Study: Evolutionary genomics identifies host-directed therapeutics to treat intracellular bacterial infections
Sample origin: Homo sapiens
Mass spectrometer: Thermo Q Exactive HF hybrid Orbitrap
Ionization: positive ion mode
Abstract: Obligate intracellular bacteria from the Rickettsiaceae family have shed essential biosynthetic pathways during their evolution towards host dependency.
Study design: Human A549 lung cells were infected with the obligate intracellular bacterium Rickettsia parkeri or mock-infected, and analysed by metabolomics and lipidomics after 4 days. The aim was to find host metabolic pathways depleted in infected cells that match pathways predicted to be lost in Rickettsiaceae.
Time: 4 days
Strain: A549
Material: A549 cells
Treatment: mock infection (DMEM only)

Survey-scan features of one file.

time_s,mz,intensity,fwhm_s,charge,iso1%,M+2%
725,689.6448,9.9e5,4,1,50,-
725,488.4062,9.5e5,10,-,-,-
725,639.6598,9.4e5,58,-,-,-
725,468.3896,8.6e5,8,-,-,-
726,967.8688,2.1e6,4,-,-,-
726,521.5127,1.6e6,86,-,-,-
726,610.5412,1.2e6,63,-,-,-
726,997.9354,5.7e6,9,-,-,-
726,1118.9997,4.7e6,4,1,68,-
726,1034.9453,2.4e6,4,1,94,-
726,1151.0670,1.8e6,4,1,69,-
726,1137.0537,1.5e6,5,1,88,-
726,984.9344,1.3e6,5,1,67,-
726,419.3158,9.2e5,52,-,-,-
727,1092.9854,1.1e7,4,1,76,-
727,1008.9348,3.4e6,3,1,84,-
727,329.0052,9.2e5,62,-,-,-
727,673.6493,9.0e5,3,1,66,-
727,1046.9460,5.3e6,3,-,-,-
727,1018.0002,4.1e6,2,-,-,-
727,951.8704,2.1e6,3,1,64,-
727,647.6343,1.7e6,3,1,44,-
727,1007.8972,1.0e6,3,-,-,-
727,563.5402,1.0e6,4,1,43,-
727,903.8740,9.2e5,2,1,57,-
728,1031.0118,5.6e6,3,1,84,-
728,1054.9718,4.5e6,4,1,81,-
728,520.5093,3.4e6,131,-,-,-
728,1057.0326,2.8e6,3,1,79,-
728,1004.9969,2.5e6,3,1,91,38
728,991.9832,2.0e6,2,1,35,-
728,894.8854,1.8e6,3,1,65,27
728,1080.9816,1.7e6,4,1,89,-
728,929.8885,1.4e6,3,1,53,31
728,1145.0165,1.3e6,4,1,71,-
728,1365.1477,1.2e6,2,1,89,44
728,925.8550,1.2e6,3,1,65,-
728,1281.0524,6.1e6,3,1,94,48
728,1074.9750,2.4e6,4,1,90,-
728,675.6648,1.6e6,4,-,-,-
